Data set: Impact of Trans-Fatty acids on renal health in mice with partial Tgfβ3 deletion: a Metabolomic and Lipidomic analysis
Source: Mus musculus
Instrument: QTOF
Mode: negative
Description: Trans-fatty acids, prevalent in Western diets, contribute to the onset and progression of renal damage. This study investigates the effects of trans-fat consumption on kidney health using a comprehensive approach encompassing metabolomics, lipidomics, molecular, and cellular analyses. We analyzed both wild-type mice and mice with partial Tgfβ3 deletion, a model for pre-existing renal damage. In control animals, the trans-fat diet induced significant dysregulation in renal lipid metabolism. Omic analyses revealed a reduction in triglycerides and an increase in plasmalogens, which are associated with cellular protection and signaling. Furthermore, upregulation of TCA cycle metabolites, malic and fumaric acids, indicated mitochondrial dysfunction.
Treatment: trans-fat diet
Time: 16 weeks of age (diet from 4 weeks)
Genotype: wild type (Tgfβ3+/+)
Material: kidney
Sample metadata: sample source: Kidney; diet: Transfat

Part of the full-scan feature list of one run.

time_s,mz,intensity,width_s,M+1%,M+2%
1969,554.974,9.0e2,35,-,-
1969,290.985,8.8e2,17,-,-
1969,129.937,8.6e2,18,-,-
1970,98.939,1.1e3,29,-,-
1970,94.923,1.0e3,36,-,-
1971,462.974,1.3e3,45,-,-
1971,368.978,9.0e2,8,-,-
1972,742.954,2.1e3,98,-,-
1972,660.971,1.8e3,50,-,-
1972,810.963,1.4e3,87,-,-
1972,643.850,9.7e2,37,-,-
1972,938.787,8.6e2,30,-,-
1972,646.855,8.4e2,9,-,-
1973,710.969,1.8e3,60,-,-
1973,760.966,1.6e3,40,-,-
1973,854.828,1.2e3,37,-,-
1973,118.980,1.0e3,42,-,-
1973,1024.945,1.0e3,118,-,-
1973,910.960,1.0e3,35,-,-
1973,89.025,1.0e3,36,-,-
1973,604.971,8.9e2,8,-,-
1973,473.286,8.5e2,11,-,-
1973,332.896,8.3e2,16,-,-
1974,786.841,1.4e3,38,-,-
1974,578.867,9.4e2,35,-,-
1974,374.907,9.1e2,8,-,-
1974,490.976,9.0e2,14,-,-
1974,473.302,8.6e2,11,-,-
1975,924.941,1.7e3,72,-,-
1975,626.970,1.5e3,93,-,-
1975,294.980,1.1e3,22,-,-
1975,960.956,9.2e2,38,-,-
1975,91.022,9.0e2,12,-,-
1975,464.879,8.7e2,33,-,-
1976,860.845,1.5e3,24,-,-
1976,250.145,1.2e3,39,-,-
1976,254.925,1.1e3,27,-,-
1976,353.927,1.1e3,26,-,-
1976,711.837,9.4e2,20,-,-
1976,196.961,8.7e2,17,-,-
1976,400.882,8.4e2,11,-,-
1977,104.955,1.1e3,34,-,-
1977,157.010,1.1e3,37,-,-
1977,238.933,1.0e3,13,-,-
1978,724.871,3.1e3,28,-,-
1978,928.831,1.3e3,23,-,-
1978,670.837,1.1e3,31,-,-
1979,860.960,1.1e3,102,-,-
1979,602.848,1.0e3,32,-,-
1979,870.800,9.9e2,35,-,-
1980,576.973,1.4e3,54,-,-
1980,668.840,1.0e3,36,-,-
1980,602.851,9.8e2,12,-,-
1982,598.853,2.0e3,36,-,-
1982,257.919,1.4e3,88,-,-
1982,600.853,1.1e3,35,-,-
1982,976.945,1.1e3,135,-,-
1983,642.960,3.1e3,73,-,-
1983,792.858,2.1e3,28,-,-
1983,802.814,1.4e3,29,-,-
1983,736.829,9.5e2,20,-,-
1983,1163.713,8.9e2,31,-,-
1984,726.963,2.1e3,89,-,-
1984,666.839,2.0e3,39,-,-
1984,188.932,1.1e3,7,-,-
1985,188.946,1.5e3,14,-,-
1986,776.959,2.6e3,90,-,-
1986,439.888,1.2e3,43,-,-
1986,113.989,1.0e3,23,-,-
1986,532.865,8.4e2,34,-,-
1987,842.948,1.5e3,608,-,-
1987,276.961,9.5e2,8,-,-
1987,371.900,9.3e2,36,-,-
1987,804.815,8.4e2,22,-,-
1988,160.977,2.2e3,12,-,-
1988,393.894,1.3e3,35,-,-
1988,634.889,9.5e2,36,-,-
1988,1026.942,9.0e2,36,-,-
1989,1036.991,1.6e3,138,-,-
1989,466.874,1.1e3,29,-,-
1989,498.915,8.9e2,22,-,-
1990,734.827,1.5e3,39,-,-
1990,534.861,9.4e2,36,-,-
1990,460.857,8.3e2,20,-,-
1992,201.941,2.2e3,89,-,-
1992,926.949,1.5e3,125,-,-
1992,507.875,8.8e2,30,-,-
1993,160.989,2.0e3,12,-,-
1994,148.918,1.1e3,34,-,-
1994,892.945,1.1e3,730,-,-
1995,712.836,1.0e3,26,-,-
1996,141.890,8.4e2,21,-,-
1997,188.941,1.1e3,6,-,-
1997,173.909,1.0e3,35,-,-
1997,203.972,9.4e2,31,-,-
1997,170.912,9.3e2,34,-,-
1998,260.916,9.8e2,32,-,-
1999,1023.975,3.0e3,369,-,-
1999,876.952,1.8e3,130,-,-
1999,322.890,1.2e3,7,-,-
2001,217.952,1.2e3,75,-,-
2003,258.916,2.9e3,34,-,-
2003,826.956,2.2e3,90,-,-
2003,142.944,2.0e3,64,-,-
2003,349.903,1.2e3,11,-,-
2004,188.946,1.8e3,11,-,-
2004,592.836,1.4e3,20,-,-
2004,96.939,1.3e3,14,-,-
2004,728.809,1.2e3,22,-,-
2004,540.823,1.2e3,6,-,-
2004,608.807,8.8e2,4,-,-
2005,144.897,2.3e3,91,-,-
2005,140.900,1.9e3,93,-,-
2005,176.909,1.8e3,71,-,-
2005,144.943,1.6e3,15,-,-
2005,187.942,1.6e3,18,-,-
2005,660.822,1.2e3,27,-,-
2005,174.908,1.2e3,39,-,-
2005,472.835,9.4e2,20,-,-
2006,388.874,3.1e3,9,-,-
2006,456.861,2.9e3,9,-,-
2006,70.999,2.4e3,10,-,-
2006,508.875,2.4e3,11,-,-
2006,177.957,2.1e3,34,-,-
2006,336.860,2.1e3,8,-,-
2006,207.968,1.9e3,68,-,-
2006,524.849,1.8e3,14,-,-
2006,142.896,1.6e3,87,-,-
2006,576.862,1.6e3,17,-,-
2006,335.863,1.3e3,5,-,-
2006,602.794,1.3e3,5,-,-
2006,340.856,1.0e3,27,-,-
2006,492.900,1.0e3,12,-,-
2006,526.851,9.8e2,11,-,-
2006,790.779,9.3e2,5,-,-
2006,738.767,9.0e2,4,-,-
2006,676.795,8.7e2,13,-,-
2007,100.953,2.1e3,28,-,-
2007,276.897,1.9e3,8,-,-
2007,586.819,1.9e3,8,-,-
2007,424.911,1.5e3,10,-,-
2007,303.912,1.3e3,8,-,-
2007,706.817,1.2e3,8,-,-
2007,273.962,1.2e3,25,-,-
2007,390.875,1.1e3,9,-,-
2007,774.803,1.0e3,6,-,-
2007,318.894,1.0e3,6,-,-
2007,458.864,9.5e2,10,-,-
2008,322.887,3.2e3,10,-,-
2008,440.888,3.1e3,9,-,-
2008,450.845,2.7e3,7,-,-
2008,272.960,2.5e3,9,-,-
2008,502.858,2.2e3,7,-,-
2008,638.833,2.1e3,8,-,-
2008,178.951,1.9e3,9,-,-
2008,518.832,1.8e3,6,-,-
2008,356.923,1.6e3,9,-,-
2008,1072.928,1.5e3,58,-,-
2008,275.905,1.4e3,28,-,-
2008,486.882,1.4e3,4,-,-
2008,654.805,1.4e3,7,-,-
2008,231.931,1.3e3,17,-,-
2008,1122.924,1.2e3,16,-,-
2008,134.960,1.2e3,8,-,-
2008,256.894,1.2e3,22,-,-
2008,274.957,1.2e3,10,-,-
2008,716.774,1.2e3,4,-,-
2008,104.964,1.1e3,7,-,-
2008,554.868,1.1e3,5,-,-
2008,722.794,1.0e3,7,-,-
2008,851.956,8.9e2,42,-,-
2008,1104.950,8.5e2,14,-,-
2009,418.894,3.0e3,6,41,38
2009,90.904,2.9e3,22,-,-
2009,86.977,2.8e3,8,-,-
2009,160.989,2.8e3,13,-,-
2009,278.912,2.8e3,8,-,-
2009,148.955,2.7e3,11,-,-
2009,94.917,2.2e3,12,-,-
2009,308.906,2.0e3,9,-,-
2009,570.845,1.9e3,8,-,-
2009,324.884,1.9e3,11,-,-
2009,632.812,1.4e3,4,-,-
2009,92.902,1.2e3,22,-,-
2009,163.927,1.2e3,10,-,-
2009,1054.954,1.2e3,58,-,-
2009,204.957,1.2e3,5,-,-
2009,386.854,1.1e3,5,-,-
2009,1002.944,9.7e2,40,-,-
2010,147.959,2.4e3,4,-,-
2010,166.924,2.3e3,9,-,-
2010,874.943,2.0e3,66,-,-
2010,137.900,1.5e3,26,-,-
2010,1004.958,1.4e3,66,-,-
2010,906.948,1.4e3,64,-,-
2010,130.875,1.4e3,12,-,-
2010,856.951,1.4e3,720,-,-
2010,262.936,1.3e3,10,-,-
2010,337.876,1.3e3,6,-,-
2010,61.989,1.3e3,13,-,-
